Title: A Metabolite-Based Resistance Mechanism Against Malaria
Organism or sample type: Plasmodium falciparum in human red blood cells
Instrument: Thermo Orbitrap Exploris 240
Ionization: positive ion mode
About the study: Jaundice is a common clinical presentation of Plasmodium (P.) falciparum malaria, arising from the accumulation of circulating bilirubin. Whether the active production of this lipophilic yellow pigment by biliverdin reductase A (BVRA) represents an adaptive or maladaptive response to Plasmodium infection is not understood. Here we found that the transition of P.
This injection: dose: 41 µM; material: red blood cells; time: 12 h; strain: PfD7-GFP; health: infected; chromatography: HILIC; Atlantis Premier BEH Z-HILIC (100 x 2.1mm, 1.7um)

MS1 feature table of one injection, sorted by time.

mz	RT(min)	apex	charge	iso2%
100.075	6.99	9.2e4	-	-
162.112	7.01	4.4e5	-	-
106.086	7.01	1.4e5	-	-
185.128	7.01	1.1e5	-	-
194.138	7.02	5.4e5	-	-
225.121	7.02	1.5e5	-	-
241.094	7.02	8.3e4	-	-
204.136	7.04	1.3e5	-	-
221.092	7.04	1.2e5	-	-
116.066	7.04	6.7e4	-	-
117.067	7.05	1.2e5	-	-
79.021	7.07	2.7e5	-	-
146.165	7.09	5.1e5	-	-
175.115	7.09	3.8e5	1	-
294.154	7.09	1.2e5	1	-
116.068	7.10	4.2e5	-	-
121.085	7.10	1.1e5	-	-
256.100	7.10	7.8e4	-	-
196.094	7.10	7.1e4	-	-
200.128	7.12	1.9e5	-	-
237.087	7.12	1.4e5	1	-
146.081	7.12	9.9e4	-	-
208.063	7.12	8.8e4	-	-
120.084	7.13	3.8e5	1	11
158.092	7.13	2.7e5	1	-
160.034	7.13	2.1e5	-	-
731.238	7.13	1.8e5	1	-
166.086	7.13	1.2e5	-	-
283.132	7.13	1.1e5	-	-
176.008	7.13	1.0e5	-	-
190.979	7.13	7.5e4	-	-
213.123	7.13	6.7e4	-	-
74.078	7.15	4.9e5	-	-
170.970	7.15	2.4e5	-	-
64.016	7.15	1.9e5	-	-
287.053	7.15	6.9e4	-	-
79.021	7.16	2.3e5	-	-
186.943	7.16	1.3e5	-	-
601.318	7.16	1.0e5	1	-
278.116	7.16	9.0e4	-	-
114.066	7.19	2.5e5	-	-
241.159	7.22	2.3e5	-	-
115.123	7.24	3.1e5	-	-
388.316	7.24	6.9e4	1	-
194.117	7.26	4.9e5	-	-
113.107	7.26	3.9e5	-	-
83.060	7.26	1.9e5	-	-
374.301	7.26	1.1e5	1	-
375.321	7.26	8.8e4	1	-
100.112	7.27	1.6e5	1	-
117.138	7.27	8.9e4	-	-
240.180	7.29	1.2e5	-	-
84.911	7.29	9.9e4	-	-
146.117	7.30	6.0e5	1	-
494.811	7.30	1.4e5	-	-
162.118	7.30	9.9e4	-	-
162.107	7.30	9.2e4	-	-
157.133	7.30	7.4e4	-	-
139.123	7.32	3.2e5	-	-
217.104	7.33	8.5e4	-	-
130.159	7.35	3.4e5	-	-
184.094	7.35	1.6e5	-	-
123.055	7.35	1.5e5	-	-
162.117	7.36	1.2e5	1	91
114.091	7.38	1.4e5	-	-
284.206	7.38	1.1e5	1	-
74.098	7.38	8.8e4	-	-
194.117	7.39	5.1e5	-	-
219.097	7.39	3.7e5	1	-
184.985	7.39	2.6e5	-	-
182.165	7.39	1.3e5	-	-
241.148	7.39	8.1e4	-	-
215.139	7.41	3.3e5	1	-
130.159	7.41	3.0e5	1	-
83.060	7.41	2.0e5	-	-
115.123	7.43	4.0e5	1	-
72.081	7.43	3.2e5	-	-
88.075	7.43	2.8e5	-	-
184.180	7.43	1.8e5	1	-
144.138	7.43	7.3e4	-	-
113.107	7.44	4.2e5	-	-
305.148	7.44	3.2e5	-	-
307.143	7.44	1.3e5	-	-
132.102	7.46	5.8e5	-	-
182.081	7.46	2.2e5	-	-
143.154	7.46	1.1e5	-	-
264.844	7.46	8.7e4	-	-
74.098	7.46	7.9e4	-	-
79.989	7.47	2.0e5	-	-
368.219	7.47	1.5e5	-	-
210.196	7.47	7.2e4	-	-
315.156	7.47	7.0e4	-	-
277.104	7.49	5.5e5	1	7
230.151	7.49	2.1e5	-	-
233.078	7.50	4.9e5	1	8
103.039	7.50	2.7e5	-	-
321.130	7.50	1.6e5	-	-
140.995	7.50	1.2e5	-	-
289.141	7.50	8.4e4	-	-
351.071	7.50	7.9e4	-	-
347.182	7.50	7.5e4	-	-
102.091	7.50	7.4e4	-	-
202.143	7.52	1.4e5	1	-
189.052	7.52	1.3e5	-	-
459.307	7.52	7.3e4	-	-
357.239	7.52	7.0e4	-	-
190.143	7.53	1.2e5	-	-
241.146	7.53	8.1e4	-	-
365.156	7.53	7.8e4	-	-
188.101	7.55	4.6e5	1	-
165.054	7.55	1.8e5	1	-
415.281	7.55	7.1e4	1	-
264.013	7.58	1.6e5	-	-
530.281	7.60	3.4e5	1	-
568.237	7.60	1.3e5	1	-
344.857	7.60	1.3e5	-	-
222.940	7.61	2.9e5	-	-
260.896	7.61	1.7e5	-	-
60.304	7.61	1.4e5	-	-
428.818	7.61	7.7e4	-	-
207.889	7.64	3.5e5	-	-
300.084	7.64	2.2e5	-	-
397.813	7.64	1.6e5	-	-
341.954	7.64	1.2e5	-	-
481.774	7.64	1.2e5	-	-
232.810	7.64	9.8e4	-	-
338.040	7.64	9.4e4	-	-
313.852	7.64	8.9e4	-	-
274.873	7.66	4.5e5	-	-
425.915	7.66	1.6e5	-	-
509.876	7.66	8.9e4	-	-
292.850	7.67	5.6e5	-	-
192.123	7.67	5.2e5	1	-
230.078	7.67	2.9e5	-	-
176.128	7.67	2.5e5	-	-
290.833	7.67	1.6e5	-	-
206.877	7.67	9.5e4	-	-
280.818	7.69	1.6e5	-	-
837.593	7.69	1.6e5	-	-
144.102	7.69	9.7e4	-	-
797.614	7.69	9.1e4	-	-
836.594	7.69	7.7e4	-	-
458.789	7.69	7.6e4	-	-
290.863	7.69	7.5e4	-	-
503.333	7.69	6.7e4	-	-
878.574	7.70	4.5e5	1	88
210.882	7.70	3.5e5	-	-
714.649	7.70	3.4e5	1	19
60.304	7.70	3.2e5	-	-
798.610	7.70	3.0e5	-	-
442.795	7.70	2.1e5	-	-
126.920	7.70	2.0e5	-	-
358.834	7.70	2.0e5	-	-
294.849	7.70	1.6e5	-	-
166.950	7.70	1.5e5	-	-
182.057	7.70	1.4e5	-	-
60.526	7.70	1.3e5	-	-
882.571	7.70	1.2e5	-	-
292.834	7.70	9.4e4	-	-
261.144	7.70	9.4e4	-	-
270.855	7.70	7.7e4	-	-
630.687	7.72	4.3e5	1	16
378.804	7.72	3.6e5	-	-
87.044	7.72	2.1e5	-	-
112.895	7.72	2.0e5	-	-
526.756	7.72	2.0e5	-	-
86.060	7.72	1.6e5	-	-
838.592	7.72	1.4e5	1	-
276.871	7.72	1.1e5	-	-
72.712	7.72	8.8e4	-	-
69.633	7.72	8.7e4	-	-
282.815	7.72	8.7e4	-	-
190.912	7.73	1.2e5	-	-
360.832	7.73	7.5e4	-	-
753.632	7.73	7.3e4	1	-
448.740	7.73	6.8e4	-	-
528.754	7.73	6.7e4	-	-
354.816	7.73	6.6e4	-	-
111.091	7.75	3.0e5	-	-
122.928	7.75	2.1e5	-	-
146.165	7.76	2.6e5	-	-
156.042	7.83	1.3e5	-	-
610.717	7.83	1.1e5	-	-
214.084	7.83	1.0e5	-	-
694.678	7.83	7.3e4	-	-
233.078	7.84	4.3e5	1	8
204.226	7.84	3.2e5	-	-
289.141	7.84	8.2e4	-	-
357.239	7.84	7.7e4	-	-
444.793	7.84	7.0e4	-	-
198.064	7.86	6.7e4	-	-
202.143	7.87	6.9e4	-	-
200.068	7.89	2.5e5	1	8
315.156	7.89	7.6e4	-	-
114.066	7.91	2.5e5	-	-
256.081	7.91	2.3e5	1	-
182.057	7.91	1.3e5	-	-
266.151	7.91	7.9e4	-	-
189.052	7.92	1.5e5	1	9
129.138	7.92	7.9e4	-	-
